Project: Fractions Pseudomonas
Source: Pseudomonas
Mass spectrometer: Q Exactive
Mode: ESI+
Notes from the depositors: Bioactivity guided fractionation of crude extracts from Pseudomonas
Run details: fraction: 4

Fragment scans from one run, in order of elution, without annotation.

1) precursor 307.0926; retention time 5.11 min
peak_list <- data.frame(mz = c(146.0598, 148.0760, 160.0758, 163.0865, 172.0754, 173.0704, 186.0912, 188.0944, 201.1022, 202.1091, 215.1182, 218.0635, 230.0641, 244.0782, 261.1053, 307.0929),
  intensity = c(4, 1, 6, 1, 2, 9, 24, 84, 39, 3, 8, 7, 1, 5, 100, 10))

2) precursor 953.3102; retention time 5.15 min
peak_list <- data.frame(mz = c(128.8864, 141.1575, 218.2784, 230.0251, 281.1143, 442.7834, 465.4484, 488.1494, 518.4863, 934.5569),
  intensity = c(4, 4, 4, 24, 100, 4, 4, 18, 4, 5))

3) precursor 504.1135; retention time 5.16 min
peak_list <- data.frame(mz = c(100.0215, 102.0370, 120.0445, 126.0367, 128.9823, 137.0055, 160.0251, 175.0865, 178.0318, 180.0477, 190.0320, 192.0478, 208.0426, 219.0589, 222.0043, 279.0617, 486.0975, 504.1085),
  intensity = c(100, 2, 1, 1, 1, 12, 1, 2, 2, 10, 9, 1, 38, 4, 2, 39, 3, 2))

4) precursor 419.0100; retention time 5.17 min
peak_list <- data.frame(mz = c(133.0969, 178.0319, 208.0428, 209.0458, 210.0378, 233.0631, 234.1882, 274.9935, 276.9304, 288.9761, 289.0088, 293.0036, 300.0005, 301.0103, 307.0189, 320.9994, 333.9886, 373.1839, 401.1823),
  intensity = c(2, 12, 3, 4, 11, 2, 2, 4, 2, 3, 100, 4, 2, 2, 15, 15, 48, 2, 7))

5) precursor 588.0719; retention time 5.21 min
peak_list <- data.frame(mz = c(114.9669, 137.0055, 146.0598, 163.0211, 190.0319, 208.0427, 234.0041, 253.0965, 261.9987, 263.0815, 265.0961, 266.1044, 281.0916, 282.0579, 294.0987, 309.0685, 310.0522, 327.0793, 381.0360, 383.0530, 570.0627, 588.0706),
  intensity = c(4, 7, 3, 8, 10, 13, 100, 2, 11, 4, 4, 5, 15, 23, 4, 24, 2, 20, 9, 2, 2, 9))

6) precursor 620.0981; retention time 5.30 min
peak_list <- data.frame(mz = c(114.9672, 115.9748, 120.0443, 137.0055, 190.0321, 191.0398, 192.0479, 202.0319, 208.0426, 220.0434, 222.0583, 229.0195, 230.0270, 232.9966, 234.0041, 235.0119, 261.9991, 263.0063, 349.0638, 381.0362, 382.0439, 395.0664),
  intensity = c(2, 4, 3, 23, 4, 10, 2, 6, 60, 1, 9, 3, 10, 2, 31, 24, 9, 2, 1, 81, 100, 1))

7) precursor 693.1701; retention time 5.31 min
peak_list <- data.frame(mz = c(81.0699, 95.0856, 111.9300, 228.0090, 230.0248, 281.1144, 400.9670, 435.0454, 453.0569, 531.1967, 552.5070, 552.5812, 693.1763),
  intensity = c(1, 1, 1, 100, 23, 4, 2, 16, 2, 1, 10, 1, 2))

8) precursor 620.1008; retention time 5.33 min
peak_list <- data.frame(mz = c(115.9749, 120.0443, 137.0054, 190.0320, 191.0394, 192.0441, 202.0324, 205.0423, 206.0464, 208.0426, 209.0453, 217.0434, 222.0581, 229.0193, 230.0270, 234.0040, 235.0119, 261.9992, 381.0359, 382.0439, 394.0672, 395.0705),
  intensity = c(4, 5, 28, 22, 19, 3, 6, 7, 4, 76, 4, 4, 9, 4, 13, 32, 25, 9, 78, 100, 8, 11))

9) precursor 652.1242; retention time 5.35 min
peak_list <- data.frame(mz = c(120.0442, 128.9825, 137.0055, 178.0319, 190.0320, 192.0473, 206.0269, 207.0349, 208.0426, 222.0582, 248.0190, 275.0304, 366.0482, 367.0568, 395.0517, 413.0621, 427.0792, 445.0869),
  intensity = c(5, 2, 21, 4, 3, 2, 26, 1, 100, 24, 1, 1, 2, 11, 7, 29, 2, 1))

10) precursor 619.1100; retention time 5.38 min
peak_list <- data.frame(mz = c(120.0443, 137.0054, 158.0598, 178.0318, 190.0320, 191.0398, 205.0428, 207.0579, 208.0427, 210.0387, 217.0430, 218.0517, 243.0585, 259.0121, 367.0564, 377.0388, 379.0558, 394.0676, 395.0543, 583.0928, 584.0748, 601.1006),
  intensity = c(5, 16, 2, 6, 100, 29, 28, 2, 38, 3, 18, 3, 8, 6, 9, 1, 7, 61, 10, 4, 3, 8))

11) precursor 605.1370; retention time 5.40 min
peak_list <- data.frame(mz = c(100.0215, 102.0369, 128.0528, 146.0269, 160.0755, 172.0425, 175.0867, 177.1267, 178.0321, 187.0867, 190.0320, 204.0474, 205.0555, 219.0579, 221.0743, 279.0612, 281.0764, 351.0826, 383.0872, 385.0697, 426.0956, 605.1363),
  intensity = c(26, 5, 8, 100, 98, 41, 24, 5, 7, 5, 18, 19, 6, 9, 51, 6, 6, 8, 19, 4, 9, 6))

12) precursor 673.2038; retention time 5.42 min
peak_list <- data.frame(mz = c(137.0049, 141.0698, 153.0699, 155.0853, 165.0699, 166.0778, 167.0860, 178.0322, 179.0855, 180.0933, 181.1010, 195.1167, 205.1010, 208.0425, 223.1118, 241.1222, 415.0768, 625.6401),
  intensity = c(4, 5, 2, 1, 4, 10, 2, 2, 5, 1, 100, 13, 2, 25, 1, 5, 14, 1))

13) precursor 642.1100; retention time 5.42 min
peak_list <- data.frame(mz = c(115.8993, 120.0445, 121.0283, 178.0316, 188.0512, 190.0322, 208.0426, 209.0450, 210.0387, 226.0137, 226.0526, 228.0090, 230.0251, 321.7339, 400.9681, 401.9682),
  intensity = c(4, 7, 22, 6, 4, 10, 50, 6, 7, 8, 6, 100, 24, 5, 25, 39))

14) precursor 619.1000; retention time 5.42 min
peak_list <- data.frame(mz = c(137.0055, 138.0091, 181.1009, 190.0318, 191.0398, 205.0431, 206.0267, 208.0426, 217.0427, 234.0038, 235.0097, 277.9384, 293.0038, 295.9488, 298.9923, 301.0098, 367.0568, 378.9865, 381.0355, 382.0412, 383.0468, 394.0674),
  intensity = c(16, 3, 6, 19, 7, 5, 3, 14, 4, 3, 3, 11, 5, 7, 6, 6, 4, 100, 4, 11, 7, 11))

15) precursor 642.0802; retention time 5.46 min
peak_list <- data.frame(mz = c(208.0426, 228.0089, 230.0244, 234.0038, 287.9223, 305.9328, 381.0359, 434.9551, 435.0440, 642.0773),
  intensity = c(3, 100, 30, 2, 2, 2, 4, 8, 13, 3))

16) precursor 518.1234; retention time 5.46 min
peak_list <- data.frame(mz = c(100.0214, 102.0371, 137.0055, 160.0249, 178.0320, 180.0476, 190.0319, 208.0425, 219.0586, 222.0041, 279.0615),
  intensity = c(100, 1, 4, 1, 1, 10, 4, 14, 4, 2, 40))

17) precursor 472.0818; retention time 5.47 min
peak_list <- data.frame(mz = c(100.0214, 102.0371, 120.0443, 175.0864, 178.0318, 180.0475, 187.0864, 190.0319, 194.0268, 219.0351, 219.0587, 221.0742, 252.0145, 279.0615),
  intensity = c(100, 2, 2, 48, 1, 12, 4, 38, 37, 1, 4, 32, 6, 25))

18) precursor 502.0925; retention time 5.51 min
peak_list <- data.frame(mz = c(100.0215, 102.0369, 114.0368, 116.0529, 120.0443, 134.0603, 137.0054, 160.0751, 166.0322, 175.0866, 178.0320, 189.1022, 190.0319, 192.0475, 208.0429, 220.0676, 221.0744, 222.0037, 224.0196, 233.0741, 235.0893, 295.0565),
  intensity = c(7, 3, 3, 3, 11, 2, 10, 3, 3, 39, 31, 9, 100, 11, 35, 7, 60, 3, 63, 9, 20, 66))

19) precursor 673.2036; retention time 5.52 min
peak_list <- data.frame(mz = c(141.0696, 153.0696, 155.0852, 165.0699, 166.0775, 167.0860, 179.0846, 180.0923, 181.1010, 195.1164, 205.1030, 208.0423, 223.1120, 226.0535, 241.1216, 278.9637, 288.0381, 289.0455, 419.9687, 466.0733),
  intensity = c(5, 1, 3, 2, 7, 2, 6, 1, 100, 15, 1, 15, 3, 1, 4, 3, 18, 1, 3, 2))

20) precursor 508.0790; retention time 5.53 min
peak_list <- data.frame(mz = c(95.0850, 100.0216, 230.0245, 243.9860, 301.0432, 312.3842),
  intensity = c(4, 15, 90, 5, 100, 4))

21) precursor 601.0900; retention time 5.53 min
peak_list <- data.frame(mz = c(100.0215, 104.0948, 144.0112, 175.0870, 178.0322, 180.0478, 190.0318, 221.0746, 224.0204, 279.0613, 279.7805, 379.0596, 381.0231, 394.0747, 396.0843, 541.5388, 542.0577, 577.4792),
  intensity = c(100, 3, 3, 14, 6, 12, 46, 4, 5, 18, 3, 24, 25, 3, 4, 3, 4, 3))

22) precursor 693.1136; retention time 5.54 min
peak_list <- data.frame(mz = c(137.0053, 175.0863, 176.0895, 190.0320, 191.0348, 192.0278, 221.0742, 222.0768, 223.0698, 248.0185, 288.0379, 289.0430, 290.0330, 291.0415, 453.0410, 455.0381, 466.0705, 467.0741, 468.0677, 473.0469, 514.0742, 552.5051),
  intensity = c(4, 34, 4, 16, 3, 4, 16, 3, 4, 3, 100, 50, 60, 19, 5, 14, 14, 8, 43, 7, 3, 7))

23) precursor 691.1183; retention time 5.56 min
peak_list <- data.frame(mz = c(137.0052, 175.0865, 187.0862, 190.0319, 221.0743, 247.0118, 248.0195, 260.0191, 273.0141, 288.0381, 289.0458, 300.0141, 319.9864, 320.9890, 379.0568, 391.0565, 440.0269, 453.0392, 466.0709, 471.0489, 512.0760, 550.4911),
  intensity = c(1, 19, 2, 13, 13, 1, 3, 1, 1, 100, 26, 2, 4, 3, 2, 1, 1, 12, 35, 6, 2, 2))

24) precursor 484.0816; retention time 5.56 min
peak_list <- data.frame(mz = c(100.0216, 175.0865, 178.0326, 187.0863, 190.0320, 191.9837, 221.0744, 230.0273, 246.0039, 259.0849, 264.0145, 292.8744, 305.0407, 381.2161, 484.0798),
  intensity = c(3, 100, 3, 7, 80, 1, 51, 2, 92, 1, 55, 2, 6, 1, 13))

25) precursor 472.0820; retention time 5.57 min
peak_list <- data.frame(mz = c(100.0215, 102.0378, 130.9780, 149.9399, 175.0865, 180.0476, 190.0319, 194.0270, 194.1008, 219.0591, 221.0745, 226.2634, 236.7905, 250.0155, 252.0143, 279.0612, 305.8600, 351.7349),
  intensity = c(100, 3, 3, 2, 52, 12, 51, 39, 2, 4, 41, 3, 2, 3, 10, 31, 2, 3))

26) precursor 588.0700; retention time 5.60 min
peak_list <- data.frame(mz = c(96.9024, 120.0440, 137.0055, 172.8997, 191.0399, 208.0428, 230.0273, 234.0043, 235.0115, 361.9384, 381.0359, 382.0440, 485.0760),
  intensity = c(5, 5, 36, 6, 5, 62, 12, 39, 37, 6, 89, 100, 7))

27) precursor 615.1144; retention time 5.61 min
peak_list <- data.frame(mz = c(100.0215, 113.0539, 175.0864, 178.0317, 190.0321, 205.0441, 218.0265, 219.0582, 221.0736, 266.3247, 279.0615, 302.6971, 325.0459, 349.0235, 353.9919, 365.0406, 367.0596, 379.0572, 432.0827, 444.0828, 615.1177),
  intensity = c(33, 3, 13, 4, 40, 4, 6, 30, 6, 3, 19, 3, 6, 5, 3, 53, 6, 16, 5, 5, 100))

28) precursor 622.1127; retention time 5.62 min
peak_list <- data.frame(mz = c(120.0443, 121.0284, 137.0055, 178.0321, 190.0321, 208.0427, 415.0779, 622.1137),
  intensity = c(8, 2, 13, 10, 9, 100, 24, 14))

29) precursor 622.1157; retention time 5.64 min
peak_list <- data.frame(mz = c(120.0443, 121.0284, 137.0054, 161.0710, 178.0320, 190.0319, 191.0352, 207.0585, 208.0427, 209.0464, 216.0475, 296.0399, 415.0777, 622.1133),
  intensity = c(9, 1, 12, 2, 11, 8, 2, 4, 100, 4, 1, 1, 19, 14))

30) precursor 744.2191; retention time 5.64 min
peak_list <- data.frame(mz = c(80.0147, 84.9314, 100.0215, 141.0694, 151.9757, 166.0780, 181.1013, 195.0022, 195.1169, 208.0431, 279.0624, 302.1536, 413.3611),
  intensity = c(3, 3, 49, 4, 3, 3, 100, 14, 16, 3, 26, 3, 3))
